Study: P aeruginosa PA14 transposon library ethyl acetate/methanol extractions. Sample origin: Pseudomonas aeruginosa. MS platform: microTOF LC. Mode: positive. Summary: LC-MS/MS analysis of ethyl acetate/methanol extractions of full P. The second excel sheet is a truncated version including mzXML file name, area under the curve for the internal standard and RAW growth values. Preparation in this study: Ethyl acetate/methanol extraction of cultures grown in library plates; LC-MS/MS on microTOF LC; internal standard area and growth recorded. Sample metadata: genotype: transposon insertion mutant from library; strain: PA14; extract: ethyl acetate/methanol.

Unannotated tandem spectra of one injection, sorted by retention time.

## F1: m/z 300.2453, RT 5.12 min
[298.2187, 90]
[227.0922, 7]
[214.0865, 8]
[200.1095, 8]
[199.2358, 7]
[198.0949, 8]
[189.0677, 7]
[186.0802, 13]
[185.0824, 26]
[184.0749, 37]
[172.0773, 62]
[160.0727, 32]
[159.0692, 100]
[146.0558, 7]

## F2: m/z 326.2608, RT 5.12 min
[324.2328, 100]
[256.1685, 5]
[226.1231, 5]
[225.1179, 6]
[199.0987, 14]
[198.0939, 34]
[186.0897, 10]
[185.0865, 14]
[184.0751, 25]
[183.0678, 14]
[173.0806, 17]
[172.0780, 91]
[160.0748, 9]
[159.0689, 25]

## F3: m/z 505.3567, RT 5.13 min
[503.3462, 5]
[171.1401, 49]
[154.1331, 7]
[153.1291, 100]
[136.1170, 5]
[135.1185, 23]
[115.0780, 3]
[111.1169, 7]
[109.1010, 3]
[107.0888, 3]
[97.0667, 4]
[95.0909, 4]
[93.0732, 3]
[85.0297, 5]

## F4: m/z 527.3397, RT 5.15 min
[383.2664, 7]
[382.2597, 15]
[381.2595, 97]
[364.2672, 5]
[363.2581, 5]
[358.1926, 12]
[357.1867, 100]
[287.1086, 5]
[212.1403, 13]
[211.1326, 70]
[203.0367, 7]
[188.0613, 5]
[187.0560, 7]
[169.0542, 6]

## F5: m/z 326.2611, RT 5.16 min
[324.2316, 100]
[224.1054, 6]
[214.1220, 5]
[210.1321, 5]
[199.1017, 11]
[198.0912, 24]
[186.0935, 6]
[185.0862, 8]
[184.0761, 32]
[182.0957, 5]
[173.0873, 9]
[172.0772, 53]
[160.0739, 9]
[159.0704, 37]

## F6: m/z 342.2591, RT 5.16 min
[340.2303, 61]
[324.2278, 34]
[228.1309, 24]
[224.1054, 20]
[214.1188, 22]
[212.1073, 21]
[198.0906, 32]
[186.0591, 38]
[185.0890, 26]
[184.0769, 27]
[175.0655, 20]
[173.0845, 22]
[172.0759, 55]
[159.0721, 100]

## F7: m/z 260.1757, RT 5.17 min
[258.1414, 74]
[230.1183, 18]
[201.0755, 19]
[188.0640, 50]
[187.0430, 27]
[186.0563, 23]
[176.0698, 38]
[175.0619, 100]
[170.0788, 39]
[147.0708, 25]
[146.0587, 60]
[105.0311, 29]

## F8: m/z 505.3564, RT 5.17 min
[503.3559, 2]
[189.1484, 2]
[172.1450, 3]
[171.1401, 44]
[154.1340, 9]
[153.1295, 100]
[135.1188, 28]
[129.1310, 3]
[111.1188, 10]
[109.1031, 3]
[107.0873, 10]
[97.0675, 10]
[95.0865, 4]
[93.0765, 3]

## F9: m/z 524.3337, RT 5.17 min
[382.2621, 12]
[381.2655, 91]
[373.2295, 24]
[357.1886, 88]
[331.1402, 18]
[227.0923, 12]
[221.0435, 15]
[212.1326, 15]
[211.1330, 100]
[187.0608, 16]
[185.1012, 14]
[171.1341, 17]
[169.0535, 19]
[153.1359, 21]

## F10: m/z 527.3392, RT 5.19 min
[415.2339, 9]
[382.2674, 12]
[381.2604, 72]
[358.1878, 23]
[357.1893, 100]
[287.1144, 10]
[228.1053, 6]
[221.1095, 6]
[212.1363, 15]
[211.1311, 91]
[191.0236, 5]
[187.0635, 9]
[169.0470, 15]
[145.0330, 5]

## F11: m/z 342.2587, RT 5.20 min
[340.2258, 100]
[324.2234, 33]
[238.1168, 31]
[200.1088, 23]
[197.0855, 24]
[188.0676, 31]
[186.0879, 25]
[185.0777, 24]
[184.0786, 26]
[176.0721, 37]
[174.0586, 24]
[172.0768, 52]
[159.0724, 56]
[158.0653, 21]

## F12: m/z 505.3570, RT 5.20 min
[319.1413, 3]
[189.1464, 3]
[172.1454, 5]
[171.1387, 49]
[153.1283, 100]
[135.1188, 27]
[115.0762, 6]
[111.0773, 5]
[109.1023, 4]
[107.0878, 8]
[97.0656, 4]
[95.0881, 3]
[93.0682, 4]
[69.0720, 3]

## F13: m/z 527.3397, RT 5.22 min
[496.3731, 7]
[382.2664, 18]
[381.2602, 100]
[359.1745, 5]
[358.1884, 8]
[357.1897, 54]
[314.1399, 5]
[301.1364, 11]
[222.1155, 5]
[212.1312, 8]
[211.1340, 86]
[187.0619, 8]
[169.0446, 14]
[161.1389, 4]

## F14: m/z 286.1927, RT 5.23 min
[228.1019, 6]
[214.0865, 9]
[202.0873, 12]
[201.0754, 12]
[200.0709, 12]
[198.0949, 9]
[188.0732, 29]
[187.0614, 12]
[186.0573, 100]
[176.0642, 10]
[175.0643, 59]
[174.0532, 6]
[162.0587, 8]
[146.0605, 8]

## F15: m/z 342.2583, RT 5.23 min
[340.2296, 100]
[324.2371, 30]
[199.0973, 26]
[198.0918, 31]
[196.0853, 28]
[186.0896, 30]
[184.0791, 59]
[176.0687, 22]
[175.0672, 41]
[173.0843, 29]
[172.0799, 59]
[160.0727, 24]
[159.0703, 46]
[158.0650, 33]

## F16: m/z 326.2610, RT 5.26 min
[324.2355, 84]
[225.1146, 7]
[214.1231, 5]
[199.0983, 7]
[198.0921, 11]
[186.0956, 8]
[185.0831, 10]
[184.0772, 15]
[183.0781, 5]
[175.0632, 8]
[173.0843, 32]
[172.0786, 100]
[160.0748, 13]
[159.0695, 31]

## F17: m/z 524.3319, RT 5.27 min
[415.2490, 15]
[382.2643, 8]
[381.2648, 100]
[357.1941, 72]
[349.1528, 10]
[287.1194, 9]
[284.0889, 10]
[221.1059, 7]
[211.1304, 60]
[187.0599, 14]
[185.0150, 9]
[171.1418, 11]
[153.1306, 41]
[98.9793, 11]

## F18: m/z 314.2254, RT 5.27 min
[312.2191, 34]
[272.2097, 29]
[263.1329, 27]
[245.1147, 45]
[189.0771, 22]
[188.0720, 68]
[186.0608, 31]
[185.0514, 42]
[175.0657, 100]
[170.0959, 23]
[159.0716, 25]
[153.0318, 21]
[147.0671, 36]
[119.0156, 25]

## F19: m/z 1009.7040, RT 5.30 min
[359.2812, 12]
[341.2696, 10]
[293.1255, 10]
[275.1163, 7]
[257.1038, 4]
[239.0962, 6]
[189.1507, 36]
[172.1444, 12]
[171.1416, 100]
[154.1337, 9]
[153.1307, 48]
[147.0689, 6]
[135.1196, 9]
[111.0460, 5]

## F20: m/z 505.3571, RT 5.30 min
[189.1502, 3]
[172.1449, 12]
[171.1403, 51]
[154.1328, 8]
[153.1295, 100]
[136.1226, 3]
[135.1188, 28]
[112.1235, 2]
[109.1043, 5]
[107.0886, 7]
[97.0674, 9]
[95.0889, 4]
[93.0690, 2]

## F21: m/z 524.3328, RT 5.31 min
[433.2528, 14]
[411.1780, 12]
[381.2652, 95]
[357.1940, 100]
[245.1106, 15]
[211.1346, 66]
[203.0241, 14]
[187.0675, 12]
[171.1385, 29]
[169.0502, 19]
[154.1298, 12]
[153.1284, 31]
[95.0889, 13]
[83.0884, 11]

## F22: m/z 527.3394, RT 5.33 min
[423.2939, 8]
[416.3071, 9]
[382.2711, 15]
[381.2640, 79]
[371.2102, 8]
[358.2040, 11]
[357.1936, 100]
[212.1546, 9]
[211.1342, 33]
[187.0577, 11]
[183.1036, 12]
[179.1407, 14]
[169.0498, 35]
[112.9955, 8]

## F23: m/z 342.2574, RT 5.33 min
[324.2202, 48]
[240.1361, 31]
[214.1241, 24]
[200.1047, 29]
[187.0925, 19]
[184.0767, 18]
[176.0658, 28]
[175.0649, 45]
[172.0819, 61]
[162.0565, 38]
[160.0730, 37]
[159.0695, 100]
[135.1078, 19]
[120.0467, 20]

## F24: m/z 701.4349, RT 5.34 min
[555.3585, 23]
[543.2780, 9]
[531.2762, 13]
[503.2498, 24]
[433.1864, 8]
[410.3013, 25]
[409.2975, 100]
[334.1235, 13]
[333.1182, 11]
[325.0678, 11]
[315.1033, 77]
[239.1629, 11]
[211.1322, 20]
[161.0340, 10]

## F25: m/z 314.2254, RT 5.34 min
[216.1060, 22]
[202.0893, 24]
[200.0969, 17]
[190.0773, 17]
[188.0677, 60]
[186.0565, 30]
[176.0731, 24]
[175.0646, 100]
[174.0627, 28]
[172.0882, 17]
[170.0934, 39]
[159.0709, 24]
[146.0630, 46]
[120.0397, 17]

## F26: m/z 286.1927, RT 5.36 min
[258.1414, 6]
[200.0735, 13]
[198.0818, 7]
[189.0766, 6]
[188.0731, 26]
[187.0647, 8]
[186.0580, 100]
[177.0735, 5]
[175.0646, 51]
[174.0585, 11]
[162.0627, 5]
[159.0744, 5]
[146.0623, 13]
[132.0799, 6]

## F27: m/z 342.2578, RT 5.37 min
[340.3005, 31]
[270.9123, 21]
[226.1904, 19]
[198.0919, 18]
[188.0740, 29]
[186.0932, 27]
[183.0776, 19]
[176.0741, 23]
[175.0606, 78]
[173.0893, 34]
[172.0843, 43]
[162.0627, 27]
[160.0755, 24]
[159.0728, 100]

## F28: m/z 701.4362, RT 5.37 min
[556.3470, 16]
[555.3499, 61]
[503.2479, 17]
[410.3148, 23]
[409.2951, 100]
[375.2611, 17]
[357.1951, 25]
[334.1163, 17]
[316.1141, 18]
[315.1036, 87]
[240.1556, 18]
[211.1298, 27]
[169.0496, 22]
[85.0281, 17]

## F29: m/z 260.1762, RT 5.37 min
[258.1516, 8]
[216.9217, 13]
[203.0507, 10]
[201.0846, 12]
[200.0735, 10]
[199.1100, 11]
[190.0771, 9]
[189.0766, 9]
[188.0773, 46]
[176.0741, 9]
[175.0625, 100]
[174.0924, 13]
[147.0767, 14]
[118.0646, 9]

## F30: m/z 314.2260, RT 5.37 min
[312.2240, 30]
[202.0947, 16]
[188.0750, 44]
[187.0600, 32]
[186.0536, 23]
[184.1046, 14]
[175.0629, 100]
[174.0585, 17]
[159.0635, 14]
[158.0871, 13]
[147.0667, 25]
[146.0660, 31]
[132.0506, 14]
[64.0758, 16]
